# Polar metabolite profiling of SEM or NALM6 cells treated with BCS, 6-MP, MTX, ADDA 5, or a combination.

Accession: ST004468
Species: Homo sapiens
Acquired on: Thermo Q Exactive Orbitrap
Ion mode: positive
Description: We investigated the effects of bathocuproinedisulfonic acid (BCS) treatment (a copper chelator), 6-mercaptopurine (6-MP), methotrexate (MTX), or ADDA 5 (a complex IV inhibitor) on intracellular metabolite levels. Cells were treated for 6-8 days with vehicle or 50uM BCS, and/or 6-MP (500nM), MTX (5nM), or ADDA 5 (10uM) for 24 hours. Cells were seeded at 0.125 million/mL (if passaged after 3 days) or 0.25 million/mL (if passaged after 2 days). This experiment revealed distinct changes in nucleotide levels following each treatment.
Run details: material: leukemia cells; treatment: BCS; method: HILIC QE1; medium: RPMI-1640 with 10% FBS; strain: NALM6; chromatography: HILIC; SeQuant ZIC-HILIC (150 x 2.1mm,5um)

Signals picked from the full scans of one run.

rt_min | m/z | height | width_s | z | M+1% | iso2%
11.39 | 602.020 | 7.4e4 | 21 | - | - | -
11.39 | 205.086 | 5.4e4 | 39 | - | - | -
11.39 | 466.013 | 4.6e4 | 15 | - | - | -
11.39 | 161.050 | 3.7e4 | 41 | - | - | -
11.39 | 192.076 | 3.5e4 | 43 | - | - | -
11.39 | 167.033 | 2.8e4 | 13 | - | - | -
11.41 | 502.002 | 1.9e5 | 16 | - | - | -
11.41 | 176.994 | 1.2e5 | 11 | - | - | -
11.41 | 119.085 | 9.3e4 | 34 | - | - | -
11.41 | 314.963 | 8.5e4 | 11 | - | - | -
11.41 | 503.230 | 6.3e4 | 93 | - | - | -
11.41 | 396.077 | 4.2e4 | 25 | - | - | -
11.41 | 309.227 | 3.8e4 | 74 | - | - | -
11.41 | 445.382 | 3.7e4 | 31 | - | - | -
11.41 | 189.196 | 3.7e4 | 23 | - | - | -
11.41 | 385.048 | 3.1e4 | 16 | - | - | -
11.41 | 145.133 | 3.0e4 | 20 | - | - | -
11.41 | 198.185 | 2.9e4 | 13 | - | - | -
11.44 | 310.008 | 1.6e5 | 13 | - | - | -
11.44 | 292.981 | 1.1e5 | 11 | - | - | -
11.44 | 547.970 | 4.8e4 | 15 | - | - | -
11.44 | 85.076 | 3.9e4 | 26 | - | - | -
11.44 | 178.159 | 3.0e4 | 13 | - | - | -
11.44 | 163.133 | 2.9e4 | 23 | - | - | -
11.47 | 363.066 | 3.1e5 | 15 | 1 | 16 | -
11.47 | 828.088 | 1.3e5 | 30 | - | - | -
11.47 | 124.083 | 1.2e5 | 15 | - | - | -
11.47 | 263.123 | 4.8e4 | 41 | - | - | -
11.47 | 439.224 | 4.3e4 | 56 | - | - | -
11.47 | 421.335 | 3.0e4 | 18 | - | - | -
11.49 | 417.969 | 4.5e4 | 20 | - | - | -
11.52 | 709.934 | 2.3e5 | 31 | - | - | -
11.52 | 362.985 | 2.0e5 | 16 | - | - | -
11.52 | 152.056 | 6.1e4 | 23 | - | - | -
11.52 | 621.568 | 6.0e4 | 36 | - | - | -
11.55 | 341.003 | 2.6e5 | 16 | - | - | -
11.55 | 362.082 | 2.3e5 | 15 | 1 | 12 | -
11.55 | 606.084 | 1.6e5 | 15 | - | - | -
11.55 | 384.967 | 1.1e5 | 16 | - | - | -
11.55 | 828.423 | 1.1e5 | 31 | - | - | -
11.55 | 319.076 | 4.6e4 | 25 | - | - | -
11.55 | 416.985 | 4.6e4 | 30 | - | - | -
11.55 | 340.019 | 3.0e4 | 12 | - | - | -
11.55 | 448.363 | 2.9e4 | 26 | - | - | -
11.58 | 400.970 | 6.6e4 | 13 | - | - | -
11.60 | 461.103 | 7.1e4 | 18 | - | - | -
11.60 | 436.222 | 5.3e4 | 92 | - | - | -
11.60 | 462.361 | 3.5e4 | 48 | - | - | -
11.60 | 440.962 | 3.3e4 | 13 | - | - | -
11.60 | 343.147 | 3.2e4 | 51 | - | - | -
11.63 | 136.062 | 8.0e5 | 8 | - | - | -
11.63 | 709.790 | 1.4e5 | 41 | - | - | -
11.63 | 383.022 | 1.1e5 | 13 | - | - | -
11.63 | 828.589 | 5.9e4 | 39 | - | - | -
11.63 | 378.066 | 5.9e4 | 18 | - | - | -
11.63 | 525.280 | 4.3e4 | 72 | - | - | -
11.63 | 398.092 | 3.9e4 | 49 | - | - | -
11.63 | 663.452 | 3.2e4 | 38 | - | - | -
11.63 | 97.991 | 3.1e4 | 39 | - | - | -
11.63 | 198.185 | 3.0e4 | 25 | - | - | -
11.66 | 125.084 | 1.9e5 | 8 | - | - | -
11.66 | 361.039 | 1.3e5 | 20 | - | - | -
11.66 | 406.059 | 3.7e4 | 18 | - | - | -
11.66 | 184.006 | 3.7e4 | 28 | - | - | -
11.66 | 507.109 | 3.7e4 | 33 | - | - | -
11.66 | 168.029 | 3.2e4 | 26 | - | - | -
11.66 | 313.118 | 2.9e4 | 25 | - | - | -
11.66 | 200.128 | 2.9e4 | 54 | - | - | -
11.69 | 284.069 | 1.8e5 | 23 | 1 | 17 | -
11.69 | 99.074 | 4.7e4 | 26 | - | - | -
11.69 | 234.077 | 4.0e4 | 61 | - | - | -
11.69 | 209.055 | 3.4e4 | 39 | - | - | -
11.69 | 364.087 | 3.3e4 | 16 | - | - | -
11.69 | 398.995 | 3.1e4 | 11 | - | - | -
11.69 | 194.084 | 3.0e4 | 54 | - | - | -
11.74 | 227.048 | 4.5e4 | 16 | - | - | -
11.74 | 320.001 | 3.9e4 | 21 | - | - | -
11.74 | 284.991 | 3.5e4 | 16 | - | - | -
11.77 | 483.991 | 1.5e5 | 18 | - | - | -
11.77 | 243.965 | 1.2e5 | 18 | - | - | -
11.77 | 255.043 | 6.6e4 | 21 | - | - | -
11.77 | 709.646 | 4.2e4 | 10 | - | - | -
11.77 | 248.040 | 4.1e4 | 20 | - | - | -
11.77 | 392.082 | 3.2e4 | 18 | - | - | -
11.80 | 125.084 | 2.4e5 | 16 | - | - | -
11.80 | 241.027 | 5.9e4 | 18 | - | - | -
11.80 | 168.011 | 4.3e4 | 23 | - | - | -
11.80 | 464.940 | 2.9e4 | 8 | - | - | -
11.82 | 464.080 | 5.4e4 | 8 | - | - | -
11.82 | 360.055 | 4.3e4 | 18 | - | - | -
11.82 | 132.065 | 4.1e4 | 25 | - | - | -
11.82 | 485.172 | 4.0e4 | 11 | - | - | -
11.82 | 228.097 | 3.9e4 | 20 | - | - | -
11.82 | 197.055 | 3.3e4 | 16 | - | - | -
11.82 | 123.091 | 3.2e4 | 98 | - | - | -
11.82 | 368.165 | 3.1e4 | 48 | - | - | -
11.85 | 344.049 | 4.4e5 | 10 | 1 | 12 | 8
11.85 | 633.160 | 2.9e5 | 8 | 1 | 20 | -
11.85 | 402.087 | 1.7e5 | 15 | - | - | -
11.85 | 407.043 | 1.6e5 | 15 | - | - | -
11.85 | 189.159 | 1.3e5 | 21 | - | - | -
11.85 | 640.044 | 1.1e5 | 10 | - | - | -
11.85 | 288.082 | 1.0e5 | 11 | - | - | -
11.85 | 289.066 | 9.9e4 | 11 | - | - | -
11.85 | 480.098 | 9.9e4 | 20 | - | - | -
11.85 | 159.040 | 9.8e4 | 10 | - | - | -
11.85 | 351.150 | 7.7e4 | 11 | - | - | -
11.85 | 245.077 | 7.2e4 | 11 | - | - | -
11.85 | 520.104 | 6.4e4 | 15 | - | - | -
11.85 | 364.146 | 4.6e4 | 10 | - | - | -
11.85 | 285.155 | 3.7e4 | 30 | - | - | -
11.85 | 611.178 | 3.6e4 | 8 | - | - | -
11.85 | 463.071 | 3.5e4 | 18 | - | - | -
11.88 | 136.062 | 8.4e5 | 15 | - | - | -
11.88 | 350.057 | 7.6e4 | 13 | - | - | -
11.88 | 403.061 | 6.5e4 | 11 | - | - | -
11.93 | 124.096 | 3.6e4 | 23 | - | - | -
11.93 | 313.143 | 3.1e4 | 34 | - | - | -
11.96 | 485.053 | 3.9e4 | 16 | - | - | -
12.01 | 710.077 | 1.0e5 | 25 | - | - | -
12.01 | 709.934 | 9.9e4 | 25 | - | - | -
12.01 | 828.422 | 6.9e4 | 25 | - | - | -
12.01 | 827.920 | 6.0e4 | 23 | 3 | 137 | -
12.04 | 136.062 | 7.8e5 | 13 | - | - | -
12.04 | 424.101 | 1.7e5 | 13 | 1 | 20 | -
12.04 | 333.092 | 7.5e4 | 15 | - | - | -
12.04 | 407.985 | 7.2e4 | 20 | - | - | -
12.04 | 440.942 | 3.5e4 | 30 | - | - | -
12.04 | 412.940 | 2.9e4 | 26 | - | - | -
12.07 | 116.070 | 2.9e5 | 23 | 1 | 8 | -
12.07 | 133.097 | 1.9e5 | 13 | - | - | -
12.07 | 334.076 | 7.5e4 | 13 | - | - | -
12.07 | 710.220 | 6.7e4 | 25 | - | - | -
12.07 | 115.086 | 6.0e4 | 20 | - | - | -
12.10 | 369.249 | 7.4e4 | 30 | - | - | -
12.10 | 403.118 | 2.9e4 | 39 | - | - | -
12.12 | 445.382 | 2.8e4 | 61 | - | - | -
12.15 | 124.082 | 1.6e5 | 26 | - | - | -
12.15 | 119.085 | 9.1e4 | 16 | - | - | -
12.15 | 162.961 | 7.7e4 | 21 | - | - | -
12.15 | 169.977 | 3.3e4 | 18 | - | - | -
12.15 | 184.943 | 3.2e4 | 25 | - | - | -
12.15 | 180.972 | 3.0e4 | 11 | - | - | -
12.21 | 710.362 | 4.4e4 | 23 | - | - | -
12.23 | 125.084 | 1.2e5 | 7 | - | - | -
12.32 | 363.055 | 7.1e5 | 13 | 1 | 12 | 4
12.32 | 385.037 | 4.6e5 | 12 | 1 | 16 | -
12.32 | 386.071 | 6.2e4 | 16 | - | - | -
12.32 | 317.050 | 5.0e4 | 13 | - | - | -
12.34 | 523.997 | 6.8e5 | 16 | 1 | 12 | 3
12.34 | 408.113 | 2.4e5 | 12 | 1 | 14 | -
12.34 | 380.082 | 2.0e5 | 12 | 1 | 12 | -
12.34 | 401.011 | 1.4e5 | 10 | 1 | 12 | -
12.34 | 345.045 | 1.2e5 | 12 | 1 | 16 | -
12.34 | 563.977 | 7.8e4 | 18 | - | - | -
12.34 | 407.019 | 4.6e4 | 8 | - | - | -
12.34 | 618.943 | 3.9e4 | 20 | - | - | -
12.34 | 339.055 | 2.9e4 | 8 | - | - | -
12.42 | 586.993 | 3.7e4 | 15 | - | - | -
12.45 | 184.108 | 3.7e5 | 118 | 1 | 10 | -
12.45 | 125.084 | 2.3e5 | 18 | - | - | -
12.45 | 124.082 | 1.7e5 | 36 | - | - | -
12.45 | 152.056 | 1.3e5 | 26 | - | - | -
12.45 | 347.071 | 1.0e5 | 18 | - | - | -
12.48 | 545.981 | 8.2e4 | 21 | - | - | -
12.48 | 444.031 | 6.0e4 | 18 | - | - | -
12.51 | 439.043 | 4.1e4 | 18 | - | - | -
12.51 | 377.118 | 4.1e4 | 10 | - | - | -
12.56 | 161.128 | 6.7e4 | 23 | - | - | -
12.59 | 366.066 | 8.7e4 | 21 | - | - | -
12.59 | 144.102 | 4.2e4 | 28 | - | - | -
12.67 | 139.123 | 4.6e5 | 56 | - | - | -
12.67 | 125.084 | 2.1e5 | 21 | - | - | -
12.67 | 100.063 | 1.7e5 | 16 | - | - | -
12.67 | 124.092 | 9.7e4 | 7 | - | - | -
12.67 | 371.022 | 6.3e4 | 18 | - | - | -
12.67 | 124.094 | 5.6e4 | 10 | - | - | -
12.67 | 455.080 | 4.0e4 | 7 | - | - | -
12.67 | 525.082 | 2.9e4 | 18 | - | - | -
12.75 | 474.085 | 3.0e4 | 41 | - | - | -
12.78 | 136.062 | 6.1e5 | 38 | - | - | -
12.78 | 119.085 | 8.7e4 | 44 | - | - | -
13.03 | 278.086 | 2.4e5 | 7 | - | - | -
13.03 | 206.083 | 7.8e4 | 13 | - | - | -
13.03 | 306.092 | 7.2e4 | 10 | - | - | -
13.03 | 508.003 | 7.1e4 | 13 | - | - | -
13.03 | 147.040 | 6.9e4 | 8 | - | - | -
13.03 | 191.066 | 6.6e4 | 12 | - | - | -
13.03 | 157.061 | 5.8e4 | 15 | - | - | -
13.03 | 199.032 | 5.3e4 | 8 | - | - | -
13.03 | 428.036 | 5.0e4 | 13 | - | - | -
13.03 | 208.045 | 4.8e4 | 16 | - | - | -
13.03 | 226.122 | 3.0e4 | 12 | - | - | -
13.06 | 347.072 | 6.2e4 | 16 | - | - | -
13.08 | 125.090 | 6.9e5 | 8 | - | - | -
13.08 | 779.609 | 4.7e4 | 18 | - | - | -
13.08 | 252.993 | 3.8e4 | 10 | - | - | -
13.11 | 166.071 | 6.7e5 | 13 | 1 | 5 | -
13.11 | 714.725 | 7.9e4 | 15 | - | - | -
13.11 | 277.103 | 7.3e4 | 12 | - | - | -
